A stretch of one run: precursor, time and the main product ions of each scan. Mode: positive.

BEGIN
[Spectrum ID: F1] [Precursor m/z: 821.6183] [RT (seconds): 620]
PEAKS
124.9999	0.061
146.9822	0.154
184.0733	1.000
185.0791	0.103
186.0774	0.043
817.5879	0.179
818.5817	0.155
819.5811	0.107
821.6213	0.196
END

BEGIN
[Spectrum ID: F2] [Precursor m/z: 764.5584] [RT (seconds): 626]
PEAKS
146.9818	0.124
184.0734	1.000
185.0798	0.043
561.5195	0.045
577.5120	0.047
760.5784	0.043
762.5969	0.061
764.5498	0.061
END

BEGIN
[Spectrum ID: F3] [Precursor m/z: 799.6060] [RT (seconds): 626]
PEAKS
146.9816	0.067
184.0732	1.000
185.0760	0.112
186.0770	0.060
795.5980	0.131
796.6083	0.172
797.5937	0.070
797.6145	0.086
799.6078	0.072
END

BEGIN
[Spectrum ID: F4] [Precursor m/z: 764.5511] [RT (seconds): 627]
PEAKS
125.0002	0.053
146.9808	0.132
184.0730	1.000
185.0755	0.058
762.6015	0.042
764.5524	0.077
END

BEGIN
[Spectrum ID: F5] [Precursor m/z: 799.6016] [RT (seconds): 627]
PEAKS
146.9819	0.136
184.0735	1.000
185.0762	0.126
186.0797	0.044
795.6006	0.222
796.6084	0.194
797.5956	0.114
799.6072	0.082
END

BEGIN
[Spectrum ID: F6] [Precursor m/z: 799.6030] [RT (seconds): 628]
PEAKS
124.9994	0.044
146.9809	0.056
184.0727	1.000
185.0753	0.176
795.6089	0.190
796.6016	0.269
797.6052	0.099
799.6016	0.089
END

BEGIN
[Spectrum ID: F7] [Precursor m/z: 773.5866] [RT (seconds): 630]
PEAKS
124.9998	0.040
184.0733	1.000
185.0758	0.078
769.5858	0.048
770.6008	0.123
771.6045	0.078
773.5876	0.107
END

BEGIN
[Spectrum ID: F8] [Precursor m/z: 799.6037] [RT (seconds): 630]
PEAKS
124.9987	0.085
146.9799	0.079
184.0732	1.000
185.0742	0.176
186.0757	0.050
795.6025	0.158
796.6054	0.241
797.6010	0.118
799.6027	0.103
END

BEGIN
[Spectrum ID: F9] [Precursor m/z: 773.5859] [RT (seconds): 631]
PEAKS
184.0737	1.000
185.0765	0.080
769.5844	0.047
770.6015	0.141
771.6030	0.084
773.5845	0.113
END

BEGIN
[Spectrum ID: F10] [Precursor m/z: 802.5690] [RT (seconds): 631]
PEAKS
146.9816	0.353
164.9935	0.070
184.0734	1.000
185.0751	0.101
601.5225	0.182
621.4829	0.075
623.4990	0.095
745.4862	0.085
766.5636	0.091
773.5966	0.058
790.5859	0.069
794.5430	0.064
798.6044	0.132
799.5946	0.189
800.6483	0.174
802.5674	0.158
END

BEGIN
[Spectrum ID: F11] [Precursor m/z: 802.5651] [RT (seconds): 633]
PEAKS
146.9826	0.249
184.0715	1.000
185.0758	0.133
599.5185	0.056
601.5140	0.056
623.4990	0.089
766.5771	0.149
781.5554	0.069
790.5733	0.066
799.5917	0.121
800.5591	0.082
802.5712	0.145
END

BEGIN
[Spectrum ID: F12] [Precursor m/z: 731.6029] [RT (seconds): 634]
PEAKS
184.0735	1.000
185.0746	0.049
731.6000	0.105
END

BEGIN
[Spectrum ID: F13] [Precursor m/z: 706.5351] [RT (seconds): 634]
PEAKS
184.0721	1.000
185.0766	0.101
704.5574	0.263
706.5377	0.192
END

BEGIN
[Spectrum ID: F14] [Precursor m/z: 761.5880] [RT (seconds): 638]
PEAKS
184.0738	1.000
185.0769	0.096
757.5530	0.056
758.5690	0.215
759.5688	0.163
761.5839	0.083
END

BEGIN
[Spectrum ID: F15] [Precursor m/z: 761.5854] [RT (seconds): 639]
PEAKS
146.9827	0.058
184.0733	1.000
185.0783	0.100
756.5475	0.045
757.5546	0.058
758.5673	0.252
759.5705	0.165
761.5831	0.113
END

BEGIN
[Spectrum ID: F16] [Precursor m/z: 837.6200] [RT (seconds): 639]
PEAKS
146.9815	0.430
184.0732	1.000
185.0765	0.054
186.0727	0.057
341.3020	0.041
342.2992	0.045
650.5215	0.104
651.5311	0.089
652.5982	0.064
653.5414	0.079
654.5463	0.075
774.5197	0.053
810.5908	0.042
833.5875	0.560
833.7164	0.045
834.5892	0.443
835.5887	0.122
835.6329	0.164
837.6185	0.228
END

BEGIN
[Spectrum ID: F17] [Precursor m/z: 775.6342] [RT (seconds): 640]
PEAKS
146.9819	0.049
184.0735	1.000
185.0767	0.152
771.6008	0.139
772.5999	0.236
773.5931	0.187
775.6289	0.069
END

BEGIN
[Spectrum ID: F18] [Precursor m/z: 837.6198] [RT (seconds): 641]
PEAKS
146.9805	0.168
184.0733	1.000
185.0730	0.078
649.5162	0.043
650.5229	0.083
652.5906	0.054
653.5330	0.049
832.5950	0.052
833.5825	0.369
834.5850	0.221
835.5933	0.107
835.6553	0.079
837.6133	0.175
END

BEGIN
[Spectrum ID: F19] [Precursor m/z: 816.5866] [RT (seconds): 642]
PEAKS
146.9817	0.046
184.0735	1.000
185.0764	0.112
812.6046	0.187
813.6133	0.112
813.6821	0.113
814.6156	0.060
814.6779	0.047
816.5856	0.124
END

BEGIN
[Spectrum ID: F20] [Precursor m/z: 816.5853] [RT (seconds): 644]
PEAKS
146.9792	0.060
184.0738	1.000
185.0755	0.144
186.0754	0.068
812.6046	0.198
813.6130	0.158
813.6724	0.095
814.6307	0.061
814.6835	0.055
816.5831	0.078
END

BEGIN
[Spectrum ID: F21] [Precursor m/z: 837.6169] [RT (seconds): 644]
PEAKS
146.9814	0.191
184.0730	1.000
185.0774	0.088
649.5122	0.054
650.5204	0.128
651.5193	0.071
653.5549	0.053
833.5845	0.356
834.5874	0.344
835.5895	0.101
837.6180	0.152
END

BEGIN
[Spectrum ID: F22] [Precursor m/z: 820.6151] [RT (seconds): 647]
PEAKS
146.9807	0.221
184.0728	1.000
185.0756	0.056
573.4774	0.042
649.5185	0.049
756.5500	0.080
757.5569	0.043
810.5968	0.100
811.6065	0.105
816.5963	0.049
817.5919	0.093
818.6016	0.116
820.6188	0.164
END

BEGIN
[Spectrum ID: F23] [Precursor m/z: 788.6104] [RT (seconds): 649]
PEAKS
146.9823	0.066
184.0723	1.000
185.0747	0.110
603.5307	0.086
735.5690	0.040
756.5485	0.042
784.5781	0.130
785.5823	0.123
786.5898	0.077
788.6130	0.193
END

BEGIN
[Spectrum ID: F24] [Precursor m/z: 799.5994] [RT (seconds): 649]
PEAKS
146.9804	0.054
184.0731	1.000
185.0741	0.113
760.5820	0.041
782.5576	0.040
795.5968	0.081
796.6074	0.091
797.6141	0.080
799.5970	0.053
END

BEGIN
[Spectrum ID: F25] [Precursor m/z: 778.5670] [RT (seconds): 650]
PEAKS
124.9984	0.056
146.9811	0.313
184.0715	1.000
185.0761	0.070
265.2483	0.049
389.3048	0.083
575.4695	0.065
577.5087	0.128
597.4783	0.058
599.4884	0.112
637.5615	0.063
723.4993	0.053
734.5758	0.086
756.5508	0.082
757.5402	0.066
774.6292	0.052
775.6365	0.054
776.5464	0.076
778.5719	0.137
END

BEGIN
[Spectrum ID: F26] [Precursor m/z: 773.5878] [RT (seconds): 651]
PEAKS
125.0001	0.073
146.9819	0.041
184.0727	1.000
185.0759	0.060
769.5891	0.048
770.5997	0.229
771.6027	0.153
773.5816	0.084
END

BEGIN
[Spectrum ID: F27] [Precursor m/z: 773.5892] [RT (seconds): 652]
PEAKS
184.0735	1.000
185.0752	0.066
769.5827	0.047
770.6016	0.176
771.6022	0.092
773.5876	0.057
END

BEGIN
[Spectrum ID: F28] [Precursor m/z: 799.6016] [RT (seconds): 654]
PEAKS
146.9804	0.060
184.0740	1.000
185.0741	0.103
756.5498	0.043
760.5870	0.042
761.5856	0.067
782.5637	0.062
795.6060	0.087
796.6103	0.112
797.6205	0.089
799.6061	0.063
END

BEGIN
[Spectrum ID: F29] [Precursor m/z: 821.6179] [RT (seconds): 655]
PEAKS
146.9812	0.488
184.0726	1.000
185.0741	0.100
239.2376	0.063
551.4983	0.160
552.4965	0.061
697.4832	0.171
756.5469	0.164
757.5461	0.132
761.5817	0.061
810.6088	0.201
811.6056	0.076
812.6070	0.072
817.5995	0.054
818.5862	0.093
819.6165	0.119
821.6192	0.142
END

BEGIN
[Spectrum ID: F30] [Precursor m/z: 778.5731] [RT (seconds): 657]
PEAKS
120.9623	0.064
125.0003	0.062
146.9826	0.338
184.0731	1.000
185.0754	0.059
239.2405	0.054
390.2904	0.062
441.2444	0.043
551.5027	0.059
577.5167	0.066
599.5035	0.103
637.5522	0.055
723.4981	0.082
734.5663	0.066
756.5466	0.101
757.5652	0.051
775.5662	0.057
775.6309	0.067
END

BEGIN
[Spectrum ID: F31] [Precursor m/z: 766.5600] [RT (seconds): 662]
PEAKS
124.9996	0.056
146.9811	0.090
184.0726	1.000
185.0753	0.126
186.0765	0.081
756.5511	0.050
762.5900	0.161
763.5923	0.070
END

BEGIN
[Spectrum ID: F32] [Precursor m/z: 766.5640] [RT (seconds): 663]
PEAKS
146.9807	0.070
164.0072	0.044
184.0737	1.000
185.0756	0.125
186.0768	0.095
756.5504	0.067
757.5637	0.053
762.5954	0.181
763.5983	0.125
766.5703	0.046
END

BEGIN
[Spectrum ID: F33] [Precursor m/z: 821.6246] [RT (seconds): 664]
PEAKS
146.9815	0.314
184.0729	1.000
185.0778	0.096
551.5022	0.072
552.5163	0.044
573.4906	0.103
756.5495	0.213
757.5452	0.110
760.5919	0.073
806.5641	0.045
810.6065	0.079
817.5738	0.047
818.5906	0.069
819.5776	0.044
821.6129	0.057
END

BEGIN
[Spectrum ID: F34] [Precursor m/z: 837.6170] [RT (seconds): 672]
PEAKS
146.9809	0.082
184.0729	1.000
185.0748	0.078
186.0773	0.057
207.9952	0.047
652.6015	0.081
653.5460	0.040
654.5501	0.062
775.5032	0.045
833.5839	0.147
834.5911	0.141
835.5904	0.044
835.6624	0.086
837.6188	0.259
END

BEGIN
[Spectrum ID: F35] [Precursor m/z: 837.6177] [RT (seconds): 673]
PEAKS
184.0732	1.000
185.0771	0.094
207.9957	0.041
833.5786	0.141
834.5809	0.074
835.6036	0.049
835.6608	0.064
837.6205	0.210
END

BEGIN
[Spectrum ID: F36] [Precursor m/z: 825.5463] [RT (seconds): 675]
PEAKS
146.9818	0.231
184.0730	1.000
185.0792	0.089
551.4964	0.155
573.4891	0.122
574.4792	0.080
697.4807	0.092
756.5529	0.227
757.5635	0.116
806.5746	0.118
807.5689	0.063
810.6181	0.082
822.6400	0.059
823.6219	0.064
825.5383	0.167
END

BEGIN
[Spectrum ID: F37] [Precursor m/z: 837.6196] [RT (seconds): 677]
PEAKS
124.9978	0.058
146.9800	0.175
184.0725	1.000
185.0774	0.094
335.2574	0.050
650.5287	0.090
652.5847	0.063
734.5554	0.074
833.5840	0.141
834.5884	0.100
835.5940	0.067
835.6718	0.092
837.6131	0.338
END

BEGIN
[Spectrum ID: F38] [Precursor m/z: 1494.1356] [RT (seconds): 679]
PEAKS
184.0738	1.000
185.0755	0.115
573.4889	0.058
697.4896	0.086
734.5677	0.454
735.5738	0.218
736.5676	0.060
748.5981	0.067
756.5488	0.205
757.5588	0.235
758.5587	0.082
760.5792	0.403
761.5897	0.301
762.5714	0.055
782.5613	0.056
783.5571	0.080
1490.1407	0.103
1491.1454	0.064
1494.1372	0.524
END

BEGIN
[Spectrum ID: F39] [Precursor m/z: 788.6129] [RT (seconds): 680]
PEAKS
146.9816	0.074
184.0739	1.000
185.0790	0.114
603.5302	0.042
784.5795	0.080
785.5803	0.069
786.5919	0.107
788.6160	0.178
END

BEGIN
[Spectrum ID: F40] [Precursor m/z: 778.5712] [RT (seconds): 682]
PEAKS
121.0993	0.082
146.9812	0.668
184.0726	1.000
185.0745	0.076
239.2347	0.063
247.2454	0.063
265.2524	0.096
387.2849	0.112
389.3027	0.052
441.2321	0.082
577.5176	0.248
591.5433	0.055
596.5496	0.086
599.4975	0.246
637.5585	0.113
638.5587	0.080
757.5516	0.100
761.5985	0.062
774.5364	0.054
775.5434	0.098
776.5417	0.103
778.5696	0.088
END

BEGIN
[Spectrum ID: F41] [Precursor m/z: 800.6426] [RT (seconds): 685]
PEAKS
146.9805	0.141
184.0722	1.000
185.0776	0.135
760.5886	0.047
761.5801	0.048
780.5441	0.045
782.5616	0.051
796.6198	0.047
797.5259	0.053
798.5661	0.073
798.6073	0.098
800.6326	0.065
END

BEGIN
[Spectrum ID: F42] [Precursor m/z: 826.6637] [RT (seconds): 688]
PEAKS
146.9819	0.147
184.0729	1.000
185.0749	0.110
239.2278	0.053
551.4976	0.131
573.4728	0.062
574.4911	0.055
697.4634	0.048
698.4708	0.050
756.5540	0.198
757.5549	0.153
758.5634	0.049
824.5372	0.174
824.6406	0.070
826.6705	0.111
END

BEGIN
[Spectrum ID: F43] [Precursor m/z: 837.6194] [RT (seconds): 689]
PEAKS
125.0016	0.059
184.0732	1.000
337.2684	0.045
833.5760	0.086
834.5826	0.054
835.6621	0.080
837.6210	0.225
END

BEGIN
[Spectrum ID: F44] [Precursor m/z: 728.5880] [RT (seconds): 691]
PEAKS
124.9971	0.078
146.9831	0.067
184.0724	1.000
185.0788	0.097
726.5063	0.099
728.5816	0.182
END

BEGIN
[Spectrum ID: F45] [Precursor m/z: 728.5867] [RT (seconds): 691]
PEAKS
98.9831	0.058
184.0733	1.000
185.0762	0.117
702.5707	0.043
725.5317	0.062
726.5141	0.093
728.5759	0.114
END

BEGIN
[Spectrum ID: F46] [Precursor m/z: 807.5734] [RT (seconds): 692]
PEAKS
184.0737	1.000
END

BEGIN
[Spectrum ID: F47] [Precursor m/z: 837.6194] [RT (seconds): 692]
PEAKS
125.0008	0.053
146.9823	0.058
184.0738	1.000
337.2752	0.204
361.2737	0.190
362.2774	0.064
385.2712	0.088
783.4953	0.041
833.5813	0.063
834.6012	0.043
835.6664	0.046
837.6174	0.147
END

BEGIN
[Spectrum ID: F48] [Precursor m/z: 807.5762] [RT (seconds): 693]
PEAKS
184.0742	1.000
END

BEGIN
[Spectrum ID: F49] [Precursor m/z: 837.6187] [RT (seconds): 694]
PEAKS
125.0014	0.041
146.9836	0.095
184.0738	1.000
185.0771	0.064
337.2699	0.066
361.2744	0.185
362.2748	0.049
833.5898	0.056
837.6169	0.170
END

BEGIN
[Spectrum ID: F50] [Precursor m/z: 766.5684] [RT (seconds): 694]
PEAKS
125.0004	0.047
146.9822	0.042
184.0736	1.000
185.0775	0.259
186.0795	0.172
756.5519	0.074
757.5569	0.044
762.5919	0.339
763.5956	0.185
764.6006	0.107
END

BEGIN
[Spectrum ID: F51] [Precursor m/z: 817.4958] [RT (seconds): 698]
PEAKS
125.0008	0.049
146.9800	0.040
184.0734	1.000
185.0762	0.062
186.0759	0.042
337.2737	0.063
338.2791	0.073
361.2740	0.047
362.2745	0.045
457.2372	0.115
481.2306	0.046
629.5458	0.066
760.5813	0.089
761.5883	0.045
813.6047	0.044
813.6835	0.094
814.6852	0.162
815.6922	0.073
817.5049	0.111
END

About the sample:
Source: Homo sapiens
MS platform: maXis
Clinical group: cystic fibrosis
Material: lung tissue
Extract: ethyl acetate:methanol:water 2:2:1
Project: Cystic Fibrosis Human lung tissue
